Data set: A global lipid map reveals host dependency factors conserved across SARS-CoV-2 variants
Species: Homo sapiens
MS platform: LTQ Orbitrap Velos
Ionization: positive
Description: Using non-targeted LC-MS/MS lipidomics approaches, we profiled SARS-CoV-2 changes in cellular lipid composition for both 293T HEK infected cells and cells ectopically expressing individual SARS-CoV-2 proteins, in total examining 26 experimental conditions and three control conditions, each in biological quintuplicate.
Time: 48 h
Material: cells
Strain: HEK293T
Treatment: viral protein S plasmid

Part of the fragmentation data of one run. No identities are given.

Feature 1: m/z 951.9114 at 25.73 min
strong (>30%): 399.3594 400.3627 401.3657 606.6036 607.6064
medium (5-30%): 268.3006 338.3065 339.3099 605.6002 951.9147

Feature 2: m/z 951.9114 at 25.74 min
strong (>30%): 399.4161 400.3940 605.7198 606.6824 607.6683
medium (5-30%): 401.3928
weak (<5%): 268.3133 339.3463 933.9670

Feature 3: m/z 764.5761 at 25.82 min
strong (>30%): 497.5857 745.6800 746.6588
medium (5-30%): 579.6240 623.5798 663.6688 705.6169 706.5301 729.6465 747.7327

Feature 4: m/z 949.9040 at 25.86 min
strong (>30%): 399.3596 605.6004
medium (5-30%): 146.9824 268.3011 338.3065 744.6974 766.6792 890.6721
weak (<5%): 132.0659 949.8925

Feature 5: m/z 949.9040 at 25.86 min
strong (>30%): 399.3403 605.8155 890.6885
medium (5-30%): 766.6887 889.8263
weak (<5%): 268.2324

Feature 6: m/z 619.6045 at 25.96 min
strong (>30%): 225.2504 263.2921 281.2123 345.3899 363.3763 377.3528 379.3551 601.6796
medium (5-30%): 307.3803 321.3841

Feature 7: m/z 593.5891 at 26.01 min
strong (>30%): 225.2372 263.2617 281.2129 353.3839
medium (5-30%): 113.0600 141.1551 155.1154 169.0992 253.2914 337.3837

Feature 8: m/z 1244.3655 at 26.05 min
strong (>30%): 1159.8833 1186.5555 1225.9485 1227.0123 1228.2015
medium (5-30%): 925.0470 979.6938 1130.3291 1162.6354 1208.2247

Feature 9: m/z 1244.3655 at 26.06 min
strong (>30%): 906.3082 1226.0671 1227.0848
medium (5-30%): 904.5510 923.6926 1098.7024 1175.9858 1176.6018 1184.8816 1185.8635

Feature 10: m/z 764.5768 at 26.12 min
strong (>30%): 465.4039 493.4657 547.5181 575.5283
medium (5-30%): 519.4556 521.4666 603.5894 745.6167 746.6418 747.7092

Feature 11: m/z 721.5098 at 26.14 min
strong (>30%): 184.0741
medium (5-30%): 185.0774 323.9298 324.3423 348.0661 367.4159 437.2047 465.8363 474.0238 693.6116

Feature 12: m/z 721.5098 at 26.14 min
strong (>30%): 184.0516 185.0613 397.2444 437.1851 595.3536 661.6234 702.8154 703.7066
medium (5-30%): 548.4717 638.8934

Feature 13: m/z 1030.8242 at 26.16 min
strong (>30%): 504.3000 766.5709 948.7789 962.9285 970.5981 971.7198 1012.7095
medium (5-30%): 748.6245 847.9016 1011.6042

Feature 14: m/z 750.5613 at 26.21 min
strong (>30%): 364.3640 387.3681 392.2924 494.5808 495.5038 626.6694 692.4918 707.7170 731.6698 732.6545

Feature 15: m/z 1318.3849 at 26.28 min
strong (>30%): 596.5711 1012.9327 1157.9684 1245.4744 1261.8916 1301.1832
medium (5-30%): 1266.9662

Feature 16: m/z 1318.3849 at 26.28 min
strong (>30%): 1299.6569 1300.2679
medium (5-30%): 686.4295 711.6760 1230.2050 1236.1775 1282.1106 1286.0801
weak (<5%): 1256.6707 1262.9343

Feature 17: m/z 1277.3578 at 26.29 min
strong (>30%): 281.0279 341.0612 355.0176 356.0279 429.0799 430.0655 431.1268 503.0060 504.0908 1260.5042

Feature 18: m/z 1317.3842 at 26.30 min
strong (>30%): 1229.1616 1299.2236
medium (5-30%): 752.3706 1010.9773 1116.7164 1183.9446 1227.0691 1260.0503 1261.7214 1280.7206

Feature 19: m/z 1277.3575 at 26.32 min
strong (>30%): 281.0865 282.1166 341.1469 355.1627 356.0979 429.1541 430.0884 503.2148 504.1846 1259.8677

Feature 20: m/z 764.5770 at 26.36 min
strong (>30%): 491.4013 493.3975 495.4765 497.4847 519.5389 521.4668 549.5016 577.5847 745.5770 746.5988

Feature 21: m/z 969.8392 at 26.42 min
strong (>30%): 184.0740
medium (5-30%): 815.9637
weak (<5%): 195.1012 399.4605 475.0784 552.5297 592.3303 599.9971 886.3227 934.9425

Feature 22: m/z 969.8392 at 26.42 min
strong (>30%): 685.5519 969.8316
medium (5-30%): 713.7440 910.2185 911.7108
weak (<5%): 845.6766 887.6961 909.4191 951.2192 952.2917

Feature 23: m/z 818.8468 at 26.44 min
strong (>30%): 268.2676 551.4756 552.0914
medium (5-30%): 605.6143
weak (<5%): 533.5859 633.5854 800.8264

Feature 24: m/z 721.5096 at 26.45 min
strong (>30%): 184.0719 437.1935 597.4512 661.3155 663.6140 703.6075
medium (5-30%): 464.9870 595.5032 638.9557 702.3513

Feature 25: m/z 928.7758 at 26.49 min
strong (>30%): 910.8134
medium (5-30%): 478.3696 643.6337 644.5621 645.6719 646.6332 671.6359 672.5800 690.5659 911.7970

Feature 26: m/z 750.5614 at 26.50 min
strong (>30%): 364.3439 493.4796 494.5682 522.4761 663.6032 692.0906 692.7434 707.6518 732.7026
medium (5-30%): 521.6187

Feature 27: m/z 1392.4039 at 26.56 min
strong (>30%): 1358.0540 1375.3442 1376.1371
medium (5-30%): 844.5422 1124.3573 1335.9382 1357.0225
weak (<5%): 1333.1165

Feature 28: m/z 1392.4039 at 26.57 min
strong (>30%): 1092.8422 1108.0653 1247.8658 1284.2800 1332.9639 1373.9167 1375.2322
medium (5-30%): 765.1687 871.6715 1353.9406

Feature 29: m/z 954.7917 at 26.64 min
strong (>30%): 718.6235 895.8290 954.8000
medium (5-30%): 476.2980 504.4941 609.6793 690.6248 700.6339 872.6699 894.8071

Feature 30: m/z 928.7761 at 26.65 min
strong (>30%): 910.6973
medium (5-30%): 504.4529 522.4246 643.4925 645.7343 646.5914 664.7014 868.9171 869.9265 911.9002
